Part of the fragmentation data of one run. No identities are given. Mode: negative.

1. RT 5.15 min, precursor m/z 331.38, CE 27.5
over 30% | 313.24
10 to 30% | 314.22
up to 10% | 279.24, 331.27

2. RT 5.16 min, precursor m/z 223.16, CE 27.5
over 30% | 205.09, 223.12
up to 10% | 83.02, 179.18, 187.04, 203.11

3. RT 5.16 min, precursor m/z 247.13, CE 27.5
over 30% | 203.08
up to 10% | 149.19, 229.20

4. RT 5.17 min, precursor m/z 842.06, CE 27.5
over 30% | 721.45, 780.41
10 to 30% | 695.36
up to 10% | 285.23, 480.40, 722.42, 765.34, 766.48

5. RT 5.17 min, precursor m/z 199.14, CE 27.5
over 30% | 199.13

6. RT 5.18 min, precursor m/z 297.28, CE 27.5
over 30% | 185.06, 279.19
up to 10% | 169.06, 183.15, 186.16, 197.14, 251.21, 253.26, 280.19

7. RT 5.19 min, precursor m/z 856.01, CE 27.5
over 30% | 780.54, 792.42
10 to 30% | 391.24, 551.50, 553.53, 707.41, 721.34, 766.57, 793.24, 794.45, 812.64, 841.40
up to 10% | 241.03, 255.32, 279.28, 285.52, 303.43, 375.10, 538.32, 550.59, 552.85, 576.34, 579.42, 595.21, 596.09, 621.43, 677.54, 692.71, 694.95, 695.72, 709.71, 724.87, 778.50, 826.83, 838.07, 840.49

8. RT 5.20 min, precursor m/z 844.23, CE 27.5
over 30% | 721.48, 722.49, 780.54, 781.49
10 to 30% | 695.50, 696.58, 779.91
up to 10% | 285.22, 480.32, 723.45, 765.39, 766.45

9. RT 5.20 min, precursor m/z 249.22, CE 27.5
over 30% | 205.08
10 to 30% | 231.13
up to 10% | 151.12, 206.18, 229.17, 230.37, 232.21, 247.07

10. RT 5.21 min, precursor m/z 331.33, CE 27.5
over 30% | 313.26
10 to 30% | 314.30
up to 10% | 331.24

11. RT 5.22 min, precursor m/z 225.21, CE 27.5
over 30% | 225.19
up to 10% | 207.12, 208.18

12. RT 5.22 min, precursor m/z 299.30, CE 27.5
over 30% | 253.22, 281.18
10 to 30% | 182.97, 183.99, 184.94, 254.27, 282.21
up to 10% | 113.20, 139.15, 140.22, 155.05, 156.14, 157.17, 167.16, 169.12, 170.00, 172.11, 186.05, 198.04, 199.06, 212.07, 213.25, 226.13, 227.20, 234.26, 239.34, 240.47, 255.31, 279.40, 282.96, 297.15, 299.23

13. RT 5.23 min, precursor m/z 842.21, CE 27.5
over 30% | 721.51, 780.44
10 to 30% | 695.42
up to 10% | 285.27, 480.33, 722.43, 765.35, 766.48

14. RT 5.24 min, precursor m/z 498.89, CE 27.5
over 30% | 249.21, 425.31, 481.25
10 to 30% | 225.31, 255.30, 426.45, 479.51
up to 10% | 205.16, 227.17, 250.16, 269.25, 272.01, 273.01, 301.30, 341.36, 351.02, 383.48, 396.75, 416.54, 421.18, 428.08, 435.43, 437.32, 439.88, 441.32, 453.63, 454.58, 455.55, 461.49, 465.41, 466.30, 468.29, 471.39, 480.12, 489.37, 499.26

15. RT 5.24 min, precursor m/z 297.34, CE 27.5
over 30% | 182.97, 183.98, 253.25
10 to 30% | 138.98, 142.99, 155.17, 254.26, 279.27, 297.26
up to 10% | 124.98, 139.95, 141.05, 167.13, 169.08, 185.05, 197.98, 199.11, 225.14, 233.20, 251.33, 278.21, 280.17

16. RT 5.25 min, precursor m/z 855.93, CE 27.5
over 30% | 277.10, 391.26, 553.36, 792.27
10 to 30% | 297.07, 303.31, 323.42, 551.35, 555.76, 571.54, 575.55, 577.30, 578.47, 589.45, 595.23, 692.89, 707.55, 733.95, 766.66, 790.45, 795.50, 810.33, 823.72, 836.56
up to 10% | 253.53, 254.88, 281.01, 413.22, 440.40, 533.58, 779.54, 780.44, 793.16, 797.26, 833.68, 855.95

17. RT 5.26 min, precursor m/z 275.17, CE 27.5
over 30% | 231.22
10 to 30% | 177.21
up to 10% | 257.17

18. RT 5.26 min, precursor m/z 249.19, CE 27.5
over 30% | 205.13
up to 10% | 151.13, 231.27

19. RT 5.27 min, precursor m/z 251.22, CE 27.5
over 30% | 233.14
10 to 30% | 251.26
up to 10% | 83.04, 206.06, 215.21, 231.29, 234.19

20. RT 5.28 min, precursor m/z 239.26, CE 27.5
over 30% | 239.15
10 to 30% | 221.21
up to 10% | 222.22, 222.98

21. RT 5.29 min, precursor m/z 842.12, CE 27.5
over 30% | 721.42, 780.36
10 to 30% | 695.47, 722.44
up to 10% | 285.25, 480.32, 764.86, 765.48, 766.49

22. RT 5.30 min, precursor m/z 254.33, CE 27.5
over 30% | 234.51, 254.43
10 to 30% | 233.51
up to 10% | 182.89, 197.30, 209.05, 211.31, 235.43

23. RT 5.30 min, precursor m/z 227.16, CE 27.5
over 30% | 227.11
up to 10% | 209.10

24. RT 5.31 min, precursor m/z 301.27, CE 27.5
over 30% | 257.25
up to 10% | 203.27, 223.28, 283.24

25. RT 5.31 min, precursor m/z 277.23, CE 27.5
over 30% | 233.22
10 to 30% | 259.22
up to 10% | 179.00, 191.02, 205.30, 234.31, 257.12, 260.21, 275.10, 277.19

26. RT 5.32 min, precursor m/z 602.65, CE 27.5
over 30% | 277.20, 301.31
10 to 30% | 257.28, 278.18, 302.26
up to 10% | 203.28, 223.03, 258.31, 298.99, 315.45, 325.23, 339.38, 415.18, 430.26, 433.69, 440.19, 501.41, 557.51, 584.62, 588.64

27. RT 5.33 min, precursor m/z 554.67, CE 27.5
over 30% | 253.20, 277.19
10 to 30% | 278.30
up to 10% | 233.23, 249.16, 254.28, 279.28, 410.25, 463.31, 483.43, 498.37, 509.26, 535.51, 537.33

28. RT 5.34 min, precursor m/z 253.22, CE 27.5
over 30% | 253.21
up to 10% | 235.25

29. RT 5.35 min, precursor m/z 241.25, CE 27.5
over 30% | 241.17
up to 10% | 223.15

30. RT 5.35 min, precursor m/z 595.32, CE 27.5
over 30% | 241.04, 279.23, 315.00, 415.19
10 to 30% | 280.28, 416.24
up to 10% | 223.13, 242.15, 316.08, 333.15, 433.22

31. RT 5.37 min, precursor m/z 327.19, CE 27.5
over 30% | 283.19
10 to 30% | 191.17
up to 10% | 177.11, 229.18, 249.24, 309.18

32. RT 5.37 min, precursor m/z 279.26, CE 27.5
over 30% | 261.26
10 to 30% | 262.22
up to 10% | 82.96, 205.21, 243.19, 259.17, 279.26

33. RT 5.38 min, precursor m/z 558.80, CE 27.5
over 30% | 279.22, 427.50
10 to 30% | 428.47, 530.51
up to 10% | 255.48, 281.13, 297.47, 300.97, 303.04, 304.33, 305.28, 329.21, 377.34, 484.54, 486.05, 486.78, 495.56, 513.71, 516.49, 527.39, 541.06, 558.50

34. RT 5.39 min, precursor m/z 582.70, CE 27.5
over 30% | 279.25
10 to 30% | 280.24

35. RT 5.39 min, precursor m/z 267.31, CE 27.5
over 30% | 249.27, 267.16
10 to 30% | 250.30
up to 10% | 83.14, 97.14, 142.00, 155.71, 183.17, 193.26, 231.12, 247.29

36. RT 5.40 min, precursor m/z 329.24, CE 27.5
over 30% | 285.22
up to 10% | 205.17, 231.21, 251.24, 286.35, 311.22

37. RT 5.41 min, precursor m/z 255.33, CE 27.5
over 30% | 255.19
10 to 30% | 237.29
up to 10% | 238.25

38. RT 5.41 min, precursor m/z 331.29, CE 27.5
over 30% | 286.16, 313.28
10 to 30% | 314.38
up to 10% | 231.27, 232.25, 252.33, 287.29, 312.47, 331.45

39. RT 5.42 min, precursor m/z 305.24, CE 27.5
over 30% | 261.24, 287.12
up to 10% | 149.16, 177.13, 191.16, 205.11, 207.12, 219.10, 247.19, 262.35, 285.28, 288.19, 303.20

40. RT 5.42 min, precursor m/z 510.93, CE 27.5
over 30% | 227.18, 281.27, 282.39, 283.32, 409.51, 455.85, 492.42, 493.41, 496.27
10 to 30% | 228.46, 356.19, 421.24, 424.39, 450.86, 452.99, 454.72, 464.73, 467.58, 479.18, 494.19, 511.11
up to 10% | 253.95, 256.32, 267.21, 319.25, 415.30, 423.41, 431.51, 465.52

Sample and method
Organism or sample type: Rattus norvegicus
Instrument: Thermo Q Exactive Orbitrap
Preparation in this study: Brain hemisphere flash frozen in liquid nitrogen; reversed phase ACE Excel 2 C18-PFP column (100 x 2.1 mm, 2 um); Thermo Q Exactive Orbitrap, positive and negative modes.
Study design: Study of cerebral metabolite pools in rat brain after acute cocaine injection and after withdrawal following repeated cocaine, compared with controls.
This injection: method: negative mode, reversed phase C18-PFP; material: brain tissue; chromatography: Reversed phase; ACE Excel 2 C18-PFP (100 x 2.1mm, 2um)
Project: Cocaine administration and withdrawal
